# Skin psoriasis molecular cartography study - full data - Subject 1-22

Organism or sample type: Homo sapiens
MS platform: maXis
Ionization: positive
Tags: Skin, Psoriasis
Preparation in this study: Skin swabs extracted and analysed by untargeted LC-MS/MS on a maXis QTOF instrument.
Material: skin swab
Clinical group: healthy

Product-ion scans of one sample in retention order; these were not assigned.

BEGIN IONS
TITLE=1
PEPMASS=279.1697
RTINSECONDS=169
86.0939 10
99.9895 10
120.0759 6
143.9965 8
148.0629 8
166.0885 26
194.9835 8
199.0384 7
215.1024 7
233.1590 20
234.1643 8
237.1378 7
261.0496 8
277.1133 7
279.1736 100
END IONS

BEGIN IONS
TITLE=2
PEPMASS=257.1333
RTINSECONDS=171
89.0594 15
97.0978 12
101.0594 13
103.0799 14
189.0709 14
197.1321 12
198.1477 8
201.0643 11
220.2005 9
222.1268 12
223.0930 13
239.1257 9
257.1355 100
END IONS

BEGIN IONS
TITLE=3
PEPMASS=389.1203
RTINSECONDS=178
161.0556 7
167.0379 7
178.0190 13
183.0595 14
185.0512 17
192.0423 54
215.0153 17
218.0439 9
227.1683 9
230.1242 15
255.1342 6
274.9223 8
353.0524 18
361.1955 10
389.1167 100
END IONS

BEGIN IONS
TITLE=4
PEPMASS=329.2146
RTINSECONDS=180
119.0459 12
125.0370 8
133.0977 9
153.0938 11
155.9190 4
166.0793 12
172.9932 9
181.0674 11
219.0752 10
251.1883 10
277.1206 7
285.9484 6
293.2036 4
295.1550 9
295.1929 10
304.2709 12
311.0995 16
311.1361 26
312.1317 14
313.1506 8
327.1035 3
329.2176 100
END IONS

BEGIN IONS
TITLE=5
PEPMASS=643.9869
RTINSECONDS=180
137.0661 80
139.0760 62
185.0722 58
190.0628 87
211.0853 24
286.0215 43
295.9341 37
310.0462 37
310.8952 47
311.1422 46
321.9892 58
340.0887 75
392.0645 66
414.4926 78
434.1870 100
441.1861 55
524.8209 28
524.9568 45
532.2781 47
559.8392 24
625.1990 67
642.2227 97
END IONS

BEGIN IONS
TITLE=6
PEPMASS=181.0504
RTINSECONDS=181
97.9706 10
113.9621 11
121.0506 12
139.9690 7
163.1333 12
176.9701 9
181.0475 100
END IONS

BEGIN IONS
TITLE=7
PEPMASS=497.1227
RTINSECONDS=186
85.0280 11
156.9815 8
167.0556 7
181.0480 100
182.0533 29
251.1174 5
278.0464 9
295.0827 15
323.9155 8
325.0814 13
328.1874 7
329.0941 12
343.1176 20
344.0954 7
370.0248 6
397.2217 5
411.1235 9
420.1487 8
429.1005 8
464.2071 5
469.0739 5
495.2491 6
END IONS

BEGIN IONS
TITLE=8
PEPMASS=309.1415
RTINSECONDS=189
99.0464 80
177.0008 41
200.0459 54
211.1334 44
215.1416 32
237.7951 16
239.0847 65
249.1042 46
251.1699 62
261.9962 56
275.2322 54
287.1035 84
307.1479 100
END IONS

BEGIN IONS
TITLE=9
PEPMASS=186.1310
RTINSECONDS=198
79.0199 16
89.0408 9
93.0377 12
127.0935 23
163.1146 100
163.1507 4
163.9415 9
164.1174 35
167.1046 17
181.1228 12
181.1895 4
183.1198 12
186.1325 62
END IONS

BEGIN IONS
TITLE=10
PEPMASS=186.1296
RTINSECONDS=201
79.0207 13
107.0507 11
109.0541 13
143.9967 10
146.1026 10
153.0163 15
163.1113 100
167.0874 13
177.0283 11
181.1273 15
182.1288 12
186.1308 50
END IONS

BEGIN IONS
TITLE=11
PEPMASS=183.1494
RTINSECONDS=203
97.9710 45
110.0587 15
113.9711 27
131.9700 11
141.0953 32
141.9589 41
142.0478 29
142.9657 17
156.1362 70
157.1395 21
159.9681 100
178.0080 7
180.0279 33
END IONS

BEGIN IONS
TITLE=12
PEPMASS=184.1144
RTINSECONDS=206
127.1130 23
141.9586 12
143.0866 40
153.0179 22
159.9660 17
161.0978 69
161.9669 10
162.0083 16
162.1058 7
163.1151 14
167.0755 18
167.1191 4
177.0214 13
177.9820 10
179.1055 28
180.0217 21
184.1160 100
END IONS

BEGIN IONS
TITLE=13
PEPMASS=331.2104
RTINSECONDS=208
83.0477 12
125.0968 4
137.0939 15
161.0866 18
172.0148 19
183.1052 12
189.1101 15
229.0873 12
230.9807 10
237.0871 13
237.1160 24
246.8880 12
267.1438 13
297.2172 14
315.0854 13
329.1963 8
331.2105 100
END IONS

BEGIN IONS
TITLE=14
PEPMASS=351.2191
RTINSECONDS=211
183.0796 98
185.1147 91
217.1413 85
223.0999 51
231.1090 45
236.0911 88
239.1245 48
275.1268 51
294.1346 85
295.3004 43
313.2240 19
314.1555 72
321.0583 70
333.2098 55
334.1780 45
348.7013 39
349.1617 100
END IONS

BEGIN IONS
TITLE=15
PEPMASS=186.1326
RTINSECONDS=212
93.0348 11
99.0632 8
108.0520 2
127.0944 15
128.9489 8
146.1089 10
162.9934 12
163.1126 100
164.1175 23
167.1044 5
181.1230 31
186.1306 97
END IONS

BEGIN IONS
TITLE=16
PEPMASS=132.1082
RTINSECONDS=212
86.0506 47
86.0960 100
98.9836 36
122.0160 32
END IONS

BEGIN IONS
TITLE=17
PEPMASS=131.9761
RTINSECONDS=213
83.0867 33
86.0977 100
115.9649 44
END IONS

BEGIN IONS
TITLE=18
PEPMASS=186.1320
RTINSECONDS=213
95.0137 16
99.0638 10
114.9728 5
119.0878 11
121.9485 4
127.0958 18
145.1054 8
146.1061 11
163.1162 70
167.1416 11
181.1240 49
186.1304 100
END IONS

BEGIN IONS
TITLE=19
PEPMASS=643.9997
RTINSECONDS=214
167.0697 53
181.0823 63
200.0994 100
204.0121 78
267.1085 88
267.8438 51
297.1133 68
305.1103 78
319.1115 47
371.1712 44
398.3624 87
401.1510 79
417.2127 49
418.9651 90
429.0992 53
430.9244 78
456.8849 65
480.9571 40
493.2950 43
546.2631 74
598.8809 49
642.2399 51
END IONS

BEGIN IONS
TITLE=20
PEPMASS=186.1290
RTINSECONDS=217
145.1004 8
162.9263 9
163.1144 100
164.1171 11
177.0231 14
181.1221 32
181.9490 11
END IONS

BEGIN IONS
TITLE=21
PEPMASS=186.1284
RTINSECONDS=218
79.0192 11
99.0633 10
127.0952 2
145.1053 60
163.1146 100
163.2098 10
164.1137 9
181.1255 35
181.9670 10
183.1151 10
186.1322 76
END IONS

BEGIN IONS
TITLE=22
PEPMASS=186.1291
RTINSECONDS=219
99.0690 6
139.1139 5
145.1072 19
145.9267 7
163.1154 100
169.1257 5
173.7964 5
181.1248 27
182.1272 8
186.1321 46
END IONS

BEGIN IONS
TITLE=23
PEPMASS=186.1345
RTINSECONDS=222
89.0429 8
95.0160 12
99.0635 9
107.0512 13
121.0689 12
123.1161 8
127.0919 13
144.0710 6
145.1054 5
161.0956 5
163.1148 100
164.1139 11
181.1275 43
END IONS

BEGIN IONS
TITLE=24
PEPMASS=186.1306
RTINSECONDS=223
89.0379 8
107.0487 11
123.0778 5
127.0974 20
134.0160 8
145.0975 7
163.1145 100
163.1703 4
164.1217 4
169.0806 5
181.1260 39
182.1228 7
186.1313 87
END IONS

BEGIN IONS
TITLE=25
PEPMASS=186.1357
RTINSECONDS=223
79.0178 5
107.0556 4
107.0869 4
118.9428 6
125.0610 4
127.0918 7
128.0976 3
133.1083 5
145.1111 6
146.1101 4
159.0611 2
163.1151 100
164.1116 4
165.1093 7
169.9882 5
181.1254 20
181.9558 4
183.1308 3
END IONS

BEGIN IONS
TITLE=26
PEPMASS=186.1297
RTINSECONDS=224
84.9577 12
93.0375 15
99.0633 15
101.0406 7
120.9835 14
127.0947 23
145.1092 34
163.1189 100
163.9639 11
164.1154 20
181.1259 28
186.1306 59
END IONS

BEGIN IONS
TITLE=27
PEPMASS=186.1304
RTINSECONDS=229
77.0063 11
93.0376 8
99.0629 10
121.0608 14
125.9868 9
127.0965 16
145.1032 21
161.1038 10
163.1157 100
164.1106 10
167.1604 2
169.0924 13
171.1078 6
180.0124 6
181.1286 69
182.1341 7
186.1313 63
END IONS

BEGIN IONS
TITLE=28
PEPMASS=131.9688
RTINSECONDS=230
87.1027 100
106.0236 62
108.2664 23
END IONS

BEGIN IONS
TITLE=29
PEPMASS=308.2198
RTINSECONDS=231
117.0860 23
139.1172 22
185.1323 9
209.0952 5
223.1125 18
240.1104 19
249.1010 15
249.1428 19
251.0121 9
284.1281 15
308.2184 100
END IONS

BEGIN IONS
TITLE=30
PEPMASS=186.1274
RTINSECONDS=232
79.0247 5
97.0401 6
99.0648 7
115.9592 2
127.0941 8
140.0723 5
145.1047 23
161.9370 2
162.1022 4
163.0859 5
163.1139 92
164.1109 8
181.1262 49
186.1307 100
END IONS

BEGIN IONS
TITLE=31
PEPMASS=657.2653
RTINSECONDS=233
172.0699 9
181.0499 100
199.0608 15
275.0449 11
281.1720 10
283.1007 16
303.1170 9
343.1063 23
352.1697 9
358.1108 10
367.0476 14
367.2142 8
374.8400 21
390.9841 12
401.0666 9
415.0960 11
415.1338 7
455.1580 11
545.1869 8
654.1005 11
654.3246 19
654.4098 10
END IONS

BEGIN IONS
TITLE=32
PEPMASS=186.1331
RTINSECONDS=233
89.0412 7
107.0519 14
127.0940 44
144.0985 7
145.1020 32
152.0214 9
163.1147 100
164.0309 5
165.1027 9
166.1203 10
170.0479 6
176.1411 11
181.1264 70
182.1289 19
186.1321 96
END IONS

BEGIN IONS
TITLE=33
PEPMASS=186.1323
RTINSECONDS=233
97.1070 12
97.9954 8
99.0616 18
100.0629 8
127.0948 32
128.0936 5
145.1041 13
146.1068 19
163.1167 96
164.1127 19
165.1139 7
170.0021 3
181.1215 64
186.1297 100
END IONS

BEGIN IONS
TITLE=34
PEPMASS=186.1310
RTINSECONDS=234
85.0486 5
99.0639 5
127.0940 9
128.0366 4
142.1645 4
145.1051 23
146.1153 5
146.9602 3
163.1137 100
164.1167 9
181.1271 14
182.1294 9
186.1313 74
END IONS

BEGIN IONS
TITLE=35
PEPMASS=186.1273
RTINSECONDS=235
75.0214 5
93.0337 5
94.0749 5
95.0178 12
107.0516 10
127.0936 14
128.0882 6
145.1024 23
162.0096 5
163.1147 100
164.1166 6
165.1149 4
181.1245 56
182.1297 4
END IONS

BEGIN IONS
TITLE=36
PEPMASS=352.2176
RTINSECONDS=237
149.0947 66
166.0916 100
181.0486 63
206.1300 100
207.0696 85
247.0190 52
251.0019 40
293.1609 90
335.1769 59
336.1948 44
END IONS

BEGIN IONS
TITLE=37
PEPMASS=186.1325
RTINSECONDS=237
84.9629 6
89.9405 4
103.0641 3
127.0922 4
128.0989 6
145.1075 5
146.0975 5
163.0471 4
163.1144 100
164.1260 4
165.1195 3
181.1259 32
181.9536 5
182.1195 8
182.2292 2
186.1293 69
END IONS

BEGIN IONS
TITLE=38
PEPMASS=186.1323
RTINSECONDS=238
93.0347 4
93.0687 3
99.0646 4
109.1034 4
127.0948 8
145.1045 14
146.0944 4
159.9659 3
161.0966 5
162.9357 4
163.0116 6
163.1126 100
164.1139 12
181.1274 64
181.9582 6
182.1259 3
186.1297 79
END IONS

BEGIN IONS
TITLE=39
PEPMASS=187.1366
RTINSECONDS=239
75.0260 4
77.0050 4
79.0193 5
101.0656 3
103.0549 4
120.0442 2
127.0883 8
145.1060 10
163.1140 100
164.1175 12
165.1087 9
177.0269 4
181.1250 44
181.9508 3
182.1248 4
END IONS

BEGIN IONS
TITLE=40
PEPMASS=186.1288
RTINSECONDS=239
93.0352 10
117.0693 2
117.9808 3
121.0642 4
127.0941 4
145.1046 8
163.1138 100
164.1157 6
165.1187 2
181.1231 30
186.1313 67
END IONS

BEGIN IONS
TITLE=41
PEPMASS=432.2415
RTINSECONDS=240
115.0766 29
161.0989 15
203.0692 14
207.0984 15
212.1110 16
214.0031 21
233.1059 35
237.0453 14
240.1301 22
241.1068 24
243.9385 11
254.1369 18
257.0881 15
263.0749 16
274.1129 17
287.1143 30
349.2275 11
380.2072 12
397.2968 15
415.1820 23
415.2408 15
432.2368 100
END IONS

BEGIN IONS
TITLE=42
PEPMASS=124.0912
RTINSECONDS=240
123.0540 16
124.0387 46
124.0846 100
END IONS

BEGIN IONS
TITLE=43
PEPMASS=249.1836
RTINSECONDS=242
93.0684 17
116.1121 19
133.9703 23
155.0851 15
161.0944 19
173.0067 17
199.0905 12
202.9547 5
249.1851 100
END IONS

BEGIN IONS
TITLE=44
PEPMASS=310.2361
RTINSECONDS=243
168.1744 15
212.0802 19
218.1025 15
227.1342 18
241.2348 21
247.1693 9
249.1837 100
250.1863 20
252.0965 5
261.1456 10
270.1261 13
293.2155 10
308.2166 19
END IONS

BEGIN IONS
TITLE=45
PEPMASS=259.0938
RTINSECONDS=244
153.1308 14
174.9548 10
247.1196 11
259.0976 100
END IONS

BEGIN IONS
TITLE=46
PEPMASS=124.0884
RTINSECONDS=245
124.0385 100
124.0859 96
END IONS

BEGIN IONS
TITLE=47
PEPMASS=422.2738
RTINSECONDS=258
124.0853 7
143.1027 4
175.0143 17
189.1103 17
215.1261 13
241.0768 12
245.1371 12
250.1097 13
262.1466 25
295.2095 10
312.0908 8
313.2010 15
350.1557 15
369.2259 15
375.2109 11
385.2268 29
387.2394 100
388.2382 18
401.2010 10
405.2484 26
END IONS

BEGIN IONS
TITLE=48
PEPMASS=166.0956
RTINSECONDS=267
84.9568 29
120.0854 14
125.9875 30
162.0081 41
166.0974 100
END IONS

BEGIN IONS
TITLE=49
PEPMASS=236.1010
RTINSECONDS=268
107.0883 20
147.0821 50
149.0614 51
209.0425 60
211.9519 99
217.1482 43
227.0519 60
236.1016 100
END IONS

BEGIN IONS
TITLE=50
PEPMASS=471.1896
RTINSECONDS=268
175.0931 23
201.0410 14
209.0492 44
227.0546 30
231.1221 18
275.1366 14
301.0934 54
302.1172 30
368.1769 15
387.1445 17
401.2233 12
407.6572 5
415.2414 12
436.2724 17
451.2806 16
471.1875 100
END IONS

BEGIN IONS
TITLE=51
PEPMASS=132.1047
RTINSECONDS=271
86.0954 27
90.9048 22
132.1019 100
END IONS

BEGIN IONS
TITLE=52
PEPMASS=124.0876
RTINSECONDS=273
84.2566 8
124.0899 100
END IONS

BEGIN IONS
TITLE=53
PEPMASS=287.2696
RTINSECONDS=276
142.1378 17
173.1331 15
185.0425 13
226.2145 100
227.0673 9
227.2128 16
243.0875 13
251.1953 20
267.1576 7
270.2470 13
285.2815 15
287.2732 77
END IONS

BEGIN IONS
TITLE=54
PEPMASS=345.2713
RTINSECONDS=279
155.1027 12
165.0746 11
194.0245 8
195.1681 13
197.0831 12
226.2156 100
227.2107 15
237.9307 12
251.1927 8
253.1905 15
256.1581 17
284.2700 17
292.7996 13
299.0745 12
300.2409 13
END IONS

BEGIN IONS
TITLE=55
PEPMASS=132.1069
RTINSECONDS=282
131.9326 12
132.1027 100
132.2330 6
132.3147 17
132.3556 6
132.4408 4
132.5310 6
END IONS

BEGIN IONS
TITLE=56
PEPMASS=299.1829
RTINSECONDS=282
109.1014 12
125.0294 12
125.0877 10
213.1135 10
239.2227 6
240.2340 11
243.0664 9
257.1298 7
258.2448 7
276.9966 12
281.2105 5
299.1810 100
END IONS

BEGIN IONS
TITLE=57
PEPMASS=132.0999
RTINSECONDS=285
86.0983 100
116.9782 13
121.9567 12
132.1009 80
END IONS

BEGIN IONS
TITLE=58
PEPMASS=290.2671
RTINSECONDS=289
109.1017 15
111.0766 11
122.0802 16
242.2423 18
243.2500 13
245.9652 11
254.2384 23
272.2603 11
290.2714 100
END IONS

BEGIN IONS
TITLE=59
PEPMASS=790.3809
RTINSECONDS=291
105.0700 15
121.0646 5
147.0632 3
168.0400 5
177.0554 3
189.0974 3
237.0333 3
267.1206 10
268.1387 3
271.2120 3
281.0965 5
313.2122 3
369.1624 7
387.1809 100
388.1838 17
403.1892 3
404.2021 41
405.2055 14
408.2038 3
409.1591 21
410.1681 10
443.1864 3
END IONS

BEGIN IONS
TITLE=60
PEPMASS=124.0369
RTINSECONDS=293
123.0572 13
123.0885 20
123.1131 15
124.0376 79
124.0878 100
END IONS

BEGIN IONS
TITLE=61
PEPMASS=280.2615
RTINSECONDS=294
149.0263 100
179.0339 14
181.0800 44
218.0375 30
230.1291 27
261.2378 29
262.2405 42
264.1622 36
278.2552 34
END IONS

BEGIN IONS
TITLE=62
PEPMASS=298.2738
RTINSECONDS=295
121.0953 11
220.1441 11
220.9974 19
236.9252 14
239.0964 21
250.2548 36
257.2398 20
258.0989 11
260.2273 6
262.2519 16
263.2445 8
279.2432 20
280.2605 88
281.0084 4
281.1628 18
281.2661 51
282.2860 18
298.2703 100
END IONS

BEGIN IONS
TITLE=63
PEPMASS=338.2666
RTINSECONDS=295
163.1226 4
209.1230 10
234.9270 9
296.1219 9
300.0759 6
303.2492 12
309.1564 4
312.2010 7
338.2653 100
END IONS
